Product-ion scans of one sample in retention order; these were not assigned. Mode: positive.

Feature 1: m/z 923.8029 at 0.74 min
* (106.9507,15)
* (122.9244,6)
* (158.9643,27)
* (174.9384,31)
* (226.9523,79)
* (227.9560,17)
* (242.9264,100)
* (243.9297,19)
* (244.9243,6)
* (310.9142,5)
* (362.9275,18)
* (363.9309,7)
* (378.9027,27)
* (379.9073,13)
* (430.9169,21)
* (431.9197,10)
* (446.8898,31)
* (447.8932,19)
* (498.9007,5)
* (514.8754,8)
* (566.8929,5)
* (582.8662,5)

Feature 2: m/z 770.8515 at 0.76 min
* (90.9765,19)
* (158.9640,33)
* (226.9514,100)
* (362.9258,23)
* (430.9136,19)

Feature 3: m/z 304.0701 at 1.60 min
* (119.0610,57)
* (135.0689,10)
* (136.0765,4)
* (137.0719,7)
* (147.0561,100)
* (148.0639,12)
* (150.0560,10)
* (164.0829,68)
* (165.0669,26)
* (180.8885,4)
* (206.0938,53)
* (226.8956,9)
* (245.0338,8)
* (262.0611,9)
* (304.0722,7)

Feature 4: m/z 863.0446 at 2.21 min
* (104.0688,5)
* (104.9748,4)
* (137.9226,5)
* (312.0506,71)
* (330.0606,25)
* (335.0091,11)
* (394.0069,100)
* (395.0135,14)
* (463.9445,13)
* (474.9743,8)
* (588.0040,10)
* (662.9777,8)
* (705.0450,36)
* (747.0549,10)
* (803.0163,8)
* (821.0394,13)

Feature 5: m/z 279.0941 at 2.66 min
* (149.0242,24)
* (198.0571,6)
* (219.0589,100)
* (279.0964,82)

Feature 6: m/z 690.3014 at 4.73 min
* (94.9840,5)
* (214.0979,100)
* (241.1084,20)
* (252.0774,36)
* (269.1047,8)
* (312.0752,20)
* (337.1663,11)
* (354.1924,24)
* (365.1616,33)
* (382.1888,25)
* (416.9661,6)
* (549.4846,9)
* (564.3318,17)
* (592.3231,23)

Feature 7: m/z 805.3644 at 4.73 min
* (116.0707,7)
* (160.1403,5)
* (183.1494,21)
* (192.2419,6)
* (211.1439,16)
* (214.0980,100)
* (232.1075,6)
* (241.1087,22)
* (252.0781,16)
* (266.1503,9)
* (269.1046,16)
* (312.0749,19)
* (326.2086,16)
* (354.1933,27)
* (365.1613,12)
* (379.2337,6)
* (382.1895,30)
* (460.2843,6)
* (505.6718,6)
* (564.3354,9)
* (592.3292,18)
* (634.6481,6)
* (707.3900,50)

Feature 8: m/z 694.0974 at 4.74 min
* (137.0231,32)
* (178.0498,6)
* (206.0447,18)
* (224.0553,60)
* (314.9965,13)
* (333.0058,7)
* (356.0217,44)
* (358.0383,8)
* (374.0331,19)
* (384.0176,53)
* (402.0282,65)
* (415.0590,6)
* (420.0390,9)
* (425.0439,36)
* (443.0541,43)
* (453.0385,25)
* (461.0643,10)
* (471.0488,100)
* (489.0588,62)
* (507.0688,8)
* (512.0742,7)
* (530.0863,9)
* (540.0703,10)
* (558.0807,15)
* (579.0685,7)
* (589.0546,5)
* (607.0632,11)
* (694.0947,14)

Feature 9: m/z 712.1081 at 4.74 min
* (137.0257,6)
* (178.0513,6)
* (206.0477,5)
* (224.0592,72)
* (256.8968,5)
* (315.0002,5)
* (328.0309,5)
* (356.0289,23)
* (384.0255,39)
* (402.0359,53)
* (425.0534,11)
* (443.0628,16)
* (453.0480,24)
* (471.0580,100)
* (489.0691,55)
* (512.0063,4)
* (512.0872,15)
* (530.0957,4)
* (535.2184,5)
* (540.0715,6)
* (558.0914,15)
* (589.0520,5)
* (607.0715,5)
* (636.5084,4)
* (694.1089,12)

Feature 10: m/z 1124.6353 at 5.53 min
* (120.0803,11)
* (171.1483,4)
* (217.1330,15)
* (245.1280,14)
* (342.1809,22)
* (344.1818,7)
* (358.2116,5)
* (427.2713,11)
* (454.2266,5)
* (455.2645,24)
* (472.2914,12)
* (486.2690,7)
* (554.3287,5)
* (555.3285,7)
* (583.3235,47)
* (653.3982,7)
* (682.3886,9)
* (781.4579,43)
* (926.4949,100)
* (1124.6292,27)

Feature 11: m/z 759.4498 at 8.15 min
* (90.0830,5)
* (98.8893,5)
* (99.8950,6)
* (102.1290,7)
* (183.0790,8)
* (246.1705,11)
* (388.9384,10)
* (759.4501,100)

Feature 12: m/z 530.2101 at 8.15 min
* (124.9376,17)
* (142.9480,100)
* (164.1538,4)
* (244.9804,6)
* (326.0216,7)
* (410.1736,6)
* (410.2538,13)
* (428.2635,13)
* (530.2120,39)

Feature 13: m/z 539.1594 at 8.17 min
* (84.0442,28)
* (196.9762,8)
* (210.9333,16)
* (211.9172,40)
* (211.9391,7)
* (212.9251,100)
* (223.9165,7)
* (224.9257,12)
* (229.9276,10)
* (230.9363,20)
* (234.9323,8)
* (235.9412,10)
* (236.9490,25)
* (238.9886,50)
* (246.9326,9)
* (252.9439,36)
* (254.9343,8)
* (262.9288,10)
* (263.9367,15)
* (264.9430,10)
* (272.9471,32)
* (276.9455,14)
* (278.9606,18)
* (280.9396,19)
* (294.9563,10)
* (306.9559,36)
* (336.9665,14)
* (354.9762,64)

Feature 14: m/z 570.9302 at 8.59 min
* (88.0211,84)
* (89.0592,8)
* (316.9296,100)
* (334.9398,12)
* (357.9557,4)

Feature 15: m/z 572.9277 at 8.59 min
* (88.0210,90)
* (90.0169,7)
* (316.9292,24)
* (318.9269,100)
* (336.9373,5)

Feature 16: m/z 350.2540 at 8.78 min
* (87.0623,16)
* (87.9467,5)
* (91.0208,18)
* (91.0543,7)
* (92.0574,9)
* (103.0564,6)
* (105.0728,42)
* (107.0524,8)
* (109.0315,14)
* (115.0936,72)
* (117.0732,5)
* (133.1043,100)
* (135.0836,19)
* (143.0887,63)
* (144.1195,5)
* (171.1202,96)
* (218.1582,7)
* (252.2785,5)

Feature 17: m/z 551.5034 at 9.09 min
* (81.0698,72)
* (82.9324,5)
* (83.0854,42)
* (85.1012,19)
* (95.0854,97)
* (97.1011,35)
* (104.1159,4)
* (109.1011,53)
* (111.1167,12)
* (123.1168,28)
* (125.1323,5)
* (137.1325,8)
* (151.1480,9)
* (521.4838,5)
* (551.5062,100)

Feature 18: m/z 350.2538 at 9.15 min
* (75.0259,4)
* (87.0623,19)
* (91.0209,16)
* (105.0729,45)
* (107.0520,6)
* (109.0315,16)
* (115.0936,72)
* (133.1042,85)
* (135.0835,19)
* (143.0886,55)
* (171.1199,100)
* (218.1575,7)

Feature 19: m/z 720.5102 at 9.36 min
* (87.0451,13)
* (89.0608,100)
* (117.0925,10)
* (133.0878,51)
* (177.1148,14)

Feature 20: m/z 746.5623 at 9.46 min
* (87.0450,11)
* (89.0609,100)
* (133.0879,58)
* (175.1202,5)
* (177.1155,15)
* (177.8457,5)
* (446.2106,5)
* (547.3430,26)
* (605.5464,6)

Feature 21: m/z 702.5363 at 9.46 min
* (81.0708,8)
* (83.0864,7)
* (89.0609,17)
* (95.0867,15)
* (109.1027,9)
* (133.0878,12)
* (135.1185,5)
* (313.2794,4)
* (563.5142,100)

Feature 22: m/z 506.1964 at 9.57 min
* (191.0360,8)
* (202.0307,6)
* (203.0366,21)
* (205.0528,22)
* (213.9571,10)
* (217.0528,10)
* (222.0562,6)
* (232.0751,5)
* (245.0832,6)
* (246.0919,31)
* (247.0999,31)
* (259.0997,16)
* (260.1076,69)
* (261.1153,17)
* (269.9858,8)
* (274.1216,11)
* (282.9944,9)
* (301.0055,5)
* (302.1553,16)
* (362.1971,6)
* (381.1028,5)
* (419.1392,5)
* (424.1468,24)
* (437.1505,12)
* (442.1573,100)
* (442.2176,5)
* (460.1677,58)
* (465.1725,20)

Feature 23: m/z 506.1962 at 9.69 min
* (195.9453,17)
* (208.9297,14)
* (213.9562,100)
* (226.9403,35)
* (232.0755,5)
* (246.0912,8)
* (251.9723,7)
* (269.9826,47)
* (307.1360,7)
* (309.1514,15)
* (327.1615,5)
* (387.1032,5)
* (389.1178,8)
* (442.1565,10)
* (443.1289,11)
* (445.1450,40)
* (463.1551,20)
* (506.1993,5)

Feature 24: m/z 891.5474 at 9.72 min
* (103.9742,4)
* (139.1769,4)
* (299.2591,100)
* (311.2596,30)
* (434.2688,8)
* (440.2791,11)
* (452.2790,15)
* (507.3315,5)

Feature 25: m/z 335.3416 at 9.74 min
* (59.0684,24)
* (91.0541,79)
* (92.0574,100)
* (93.0608,31)
* (186.8826,6)
* (212.8640,7)
* (241.2731,10)
* (242.2756,23)
* (243.2794,17)
* (335.3419,69)

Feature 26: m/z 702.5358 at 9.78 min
* (81.0707,8)
* (89.0605,11)
* (95.0868,14)
* (109.1021,7)
* (121.0942,6)
* (133.0872,6)
* (214.1583,5)
* (216.9356,5)
* (295.2885,7)
* (301.2392,6)
* (523.8569,6)
* (564.5184,100)

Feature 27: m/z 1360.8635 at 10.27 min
* (282.2789,9)
* (313.2737,94)
* (393.2405,6)
* (436.2823,32)
* (454.2921,100)

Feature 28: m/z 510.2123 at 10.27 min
* (89.0594,4)
* (213.9408,17)
* (215.9564,47)
* (228.9403,7)
* (253.9720,7)
* (269.9669,10)
* (271.9827,100)
* (510.2114,7)

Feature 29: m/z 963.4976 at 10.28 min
* (215.9569,26)
* (258.9994,6)
* (271.9838,100)
* (313.2750,31)
* (351.9506,14)
* (364.9340,8)
* (510.2137,84)
* (590.1802,15)
* (603.1625,10)
* (633.2249,6)
* (841.3970,25)
* (884.4415,10)
* (902.4523,6)

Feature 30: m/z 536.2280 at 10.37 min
* (167.0367,5)
* (181.0522,9)
* (195.0678,8)
* (209.0835,5)
* (213.9410,14)
* (215.9566,46)
* (228.9408,17)
* (253.9722,4)
* (269.9673,8)
* (271.9829,100)
* (294.9875,8)
* (306.9877,6)
* (321.0025,5)
* (335.0185,6)
* (349.0337,9)
* (363.0500,5)
* (475.1740,21)
* (536.2261,7)

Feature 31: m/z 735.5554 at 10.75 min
* (83.0866,8)
* (87.0452,10)
* (89.0608,91)
* (90.0643,20)
* (91.0653,10)
* (95.0868,15)
* (97.1025,6)
* (109.1027,8)
* (121.1029,4)
* (133.0879,47)
* (134.0913,19)
* (135.0927,9)
* (135.1189,5)
* (177.1150,9)
* (178.1189,5)
* (313.2796,5)
* (325.2802,7)
* (549.3492,11)
* (550.3521,12)
* (563.5140,100)
* (735.5644,5)

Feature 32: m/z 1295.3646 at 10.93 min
* (149.0443,25)
* (167.0551,8)
* (221.0835,10)
* (223.0633,9)
* (225.0422,17)
* (227.0206,6)
* (268.9773,16)
* (281.0511,22)
* (285.0094,52)
* (286.0091,12)
* (287.0080,11)
* (299.0616,47)
* (300.0633,11)
* (301.0598,8)
* (341.0179,18)
* (355.0690,100)
* (356.0702,38)
* (357.0667,29)
* (359.0272,62)
* (360.0276,20)
* (361.0260,14)
* (371.1008,18)
* (372.1023,6)
* (373.0888,6)
* (415.0426,6)
* (429.0883,31)
* (430.0928,12)
* (431.0864,14)

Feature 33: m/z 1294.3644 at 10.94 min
* (149.0441,19)
* (167.0548,8)
* (221.0833,10)
* (223.0627,8)
* (225.0427,14)
* (239.0935,5)
* (268.9783,16)
* (281.0509,22)
* (285.0094,41)
* (299.0616,47)
* (324.9868,7)
* (341.0169,22)
* (342.9958,5)
* (344.9730,4)
* (355.0689,100)
* (359.0276,55)
* (371.1007,19)
* (415.0367,7)
* (429.0882,33)
* (445.1220,8)
* (503.1085,4)

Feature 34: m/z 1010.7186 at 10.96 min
* (117.0916,7)
* (131.0707,10)
* (133.0867,100)
* (175.0974,8)
* (177.1132,25)
* (221.1393,7)
* (225.8611,6)
* (259.1657,5)
* (265.1668,6)
* (552.2736,6)
* (811.4930,30)
* (1010.7254,39)

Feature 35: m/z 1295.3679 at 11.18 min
* (149.0443,22)
* (167.0551,7)
* (221.0844,9)
* (223.0634,9)
* (225.0426,16)
* (239.0942,8)
* (268.9783,17)
* (281.0512,23)
* (285.0097,47)
* (286.0103,13)
* (287.0084,7)
* (299.0619,43)
* (300.0624,13)
* (301.0601,8)
* (341.0182,18)
* (342.0179,8)
* (355.0695,100)
* (356.0700,37)
* (357.0676,26)
* (359.0280,51)
* (360.0282,19)
* (361.0258,13)
* (371.1016,18)
* (372.1019,7)
* (429.0894,26)
* (430.0881,11)
* (431.0869,16)
* (559.5179,9)

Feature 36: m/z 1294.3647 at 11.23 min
* (149.0445,16)
* (167.0554,5)
* (221.0843,9)
* (223.0637,7)
* (225.0427,11)
* (227.0218,6)
* (239.0950,6)
* (268.9786,13)
* (281.0517,20)
* (285.0099,41)
* (299.0619,40)
* (341.0175,18)
* (344.9762,4)
* (355.0696,100)
* (359.0280,52)
* (371.1013,24)
* (373.0813,5)
* (415.0354,4)
* (429.0893,36)
* (445.1196,7)
* (503.1083,4)

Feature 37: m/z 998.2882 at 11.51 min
* (149.0443,14)
* (167.0551,6)
* (221.0843,5)
* (223.0633,12)
* (225.0430,11)
* (268.9785,12)
* (281.0515,20)
* (285.0099,35)
* (299.0619,40)
* (324.9862,6)
* (341.0178,16)
* (344.9774,4)
* (355.0695,100)
* (359.0281,49)
* (371.1012,25)
* (415.0369,4)
* (429.0895,27)
* (445.1196,10)
* (503.1095,4)

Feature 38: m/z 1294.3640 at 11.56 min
* (149.0442,22)
* (167.0548,9)
* (221.0843,9)
* (225.0424,13)
* (268.9780,12)
* (281.0509,22)
* (285.0096,37)
* (286.0099,14)
* (287.0078,11)
* (299.0616,40)
* (300.0618,18)
* (301.0600,11)
* (341.0177,14)
* (355.0692,76)
* (356.0699,44)
* (357.0668,32)
* (358.0677,10)
* (359.0277,37)
* (360.0280,25)
* (361.0259,20)
* (371.1010,14)
* (372.1013,11)
* (373.0958,9)
* (429.0883,22)
* (430.0903,18)
* (431.0871,12)
* (559.5170,100)
* (560.5205,83)

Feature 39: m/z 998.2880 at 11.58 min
* (149.0449,18)
* (167.0555,9)
* (223.0639,11)
* (225.0429,14)
* (268.9791,10)
* (281.0526,27)
* (285.0116,46)
* (286.0116,13)
* (299.0634,43)
* (300.0631,18)
* (301.0616,14)
* (341.0181,10)
* (355.0711,100)
* (356.0717,34)
* (357.0694,44)
* (359.0298,46)
* (360.0293,21)
* (361.0276,21)
* (371.1033,28)
* (372.1033,11)
* (373.0978,9)
* (429.0918,31)
* (430.0915,17)
* (431.0887,14)
* (445.1243,8)
* (559.5179,9)
* (560.5174,12)
* (802.4556,8)

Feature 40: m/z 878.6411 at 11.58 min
* (115.1333,4)
* (131.0707,5)
* (133.0868,100)
* (134.0901,14)
* (144.8657,4)
* (177.1134,22)
* (381.2334,7)
* (426.0611,7)
* (486.6752,7)
* (679.4130,11)
* (680.4221,27)
* (828.4617,8)

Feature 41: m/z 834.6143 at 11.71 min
* (89.0601,100)
* (90.0635,12)
* (131.0709,4)
* (133.0867,84)
* (134.0900,12)
* (177.1132,20)
* (178.1155,5)
* (221.1391,6)
* (265.1647,5)
* (635.3905,10)
* (636.3942,21)

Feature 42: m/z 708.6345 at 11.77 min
* (87.0451,5)
* (89.0608,100)
* (133.0877,66)
* (177.1148,11)
* (221.1419,4)
* (239.1528,6)
* (283.1800,7)
* (327.2068,69)
* (383.1479,8)
* (439.2111,31)
* (495.2740,79)
* (551.3387,41)
* (607.4024,34)
* (663.4648,23)
* (708.6417,13)

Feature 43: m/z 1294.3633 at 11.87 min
* (149.0445,24)
* (167.0554,9)
* (221.0839,10)
* (223.0636,8)
* (225.0428,15)
* (227.0224,6)
* (239.0939,9)
* (268.9783,17)
* (281.0511,27)
* (282.0529,8)
* (285.0099,56)
* (286.0099,15)
* (299.0619,48)
* (300.0616,11)
* (324.9879,7)
* (341.0181,20)
* (342.0180,6)
* (344.9742,7)
* (355.0695,100)
* (356.0701,43)
* (359.0282,57)
* (360.0282,26)
* (371.1017,21)
* (372.1016,6)
* (415.0375,7)
* (429.0894,24)
* (430.0902,16)
* (445.1196,8)

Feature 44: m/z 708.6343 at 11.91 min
* (89.0608,78)
* (133.0878,53)
* (177.1153,12)
* (283.1812,6)
* (327.2071,57)
* (383.1486,12)
* (387.1999,6)
* (439.2119,37)
* (495.2745,100)
* (551.3392,55)
* (607.4026,43)
* (663.4658,39)
* (708.6428,11)

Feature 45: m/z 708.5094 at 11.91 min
* (89.0608,54)
* (133.0879,38)
* (177.1149,8)
* (283.1803,5)
* (327.2071,36)
* (383.1485,8)
* (439.2117,29)
* (495.2747,100)
* (551.3391,66)
* (607.4026,49)
* (663.4659,37)
* (708.5074,49)

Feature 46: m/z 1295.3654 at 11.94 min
* (149.0443,25)
* (167.0549,9)
* (221.0838,10)
* (223.0628,8)
* (225.0427,18)
* (239.0947,9)
* (268.9788,16)
* (281.0519,21)
* (282.0523,10)
* (285.0098,53)
* (286.0103,15)
* (299.0615,51)
* (300.0608,14)
* (301.0600,11)
* (341.0172,21)
* (355.0695,100)
* (356.0697,31)
* (357.0677,27)
* (359.0277,52)
* (360.0279,20)
* (361.0251,13)
* (371.1009,19)
* (372.1015,11)
* (429.0889,29)
* (430.0894,14)
* (431.0863,10)
* (445.1184,6)
* (559.5170,45)

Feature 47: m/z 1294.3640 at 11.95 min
* (149.0441,18)
* (167.0551,7)
* (221.0835,10)
* (223.0634,7)
* (225.0426,14)
* (227.0223,4)
* (239.0941,5)
* (268.9785,15)
* (281.0511,19)
* (285.0097,43)
* (299.0617,41)
* (324.9843,5)
* (341.0168,20)
* (344.9744,5)
* (355.0691,100)
* (359.0274,49)
* (371.1017,20)
* (415.0367,7)
* (429.0885,32)
* (445.1190,8)

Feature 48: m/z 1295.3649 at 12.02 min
* (149.0441,17)
* (167.0547,5)
* (221.0845,9)
* (223.0624,11)
* (225.0424,15)
* (239.0944,8)
* (268.9781,18)
* (281.0510,26)
* (282.0505,5)
* (285.0098,51)
* (286.0107,14)
* (299.0618,49)
* (300.0624,11)
* (324.9848,6)
* (341.0179,18)
* (342.0185,7)
* (344.9768,5)
* (355.0692,100)
* (356.0699,46)
* (359.0279,58)
* (360.0280,24)
* (371.1006,21)
* (372.1017,10)
* (415.0379,8)
* (429.0894,28)
* (430.0887,15)
* (445.1205,7)
* (446.1226,5)

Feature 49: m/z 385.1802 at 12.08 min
* (68.8897,4)
* (110.1256,5)
* (385.1826,100)

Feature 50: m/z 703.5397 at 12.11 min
* (87.0451,9)
* (89.0608,100)
* (90.0642,12)
* (91.0585,11)
* (133.0878,57)
* (134.0912,12)
* (149.0470,10)
* (177.1149,13)
* (223.0675,19)
* (224.0684,7)
* (225.0465,7)
* (268.9831,6)
* (281.0562,8)
* (285.0150,19)
* (286.0155,10)
* (299.0673,17)
* (300.0678,12)
* (341.0237,7)
* (355.0761,34)
* (356.0769,35)
* (359.0345,15)
* (360.0352,16)
* (371.1081,9)
* (372.1091,12)
* (429.0965,7)
* (430.0977,13)
* (503.3147,11)
* (504.3186,18)

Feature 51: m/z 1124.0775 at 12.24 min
* (559.5164,93)
* (560.5199,99)
* (587.5475,100)
* (588.5504,98)

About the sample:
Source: Escherichia coli
Instrument: Orbitrap ID-X
Method: Orbitrap ID-X LC-MS/MS
Extract: methanol pellet extraction
Study: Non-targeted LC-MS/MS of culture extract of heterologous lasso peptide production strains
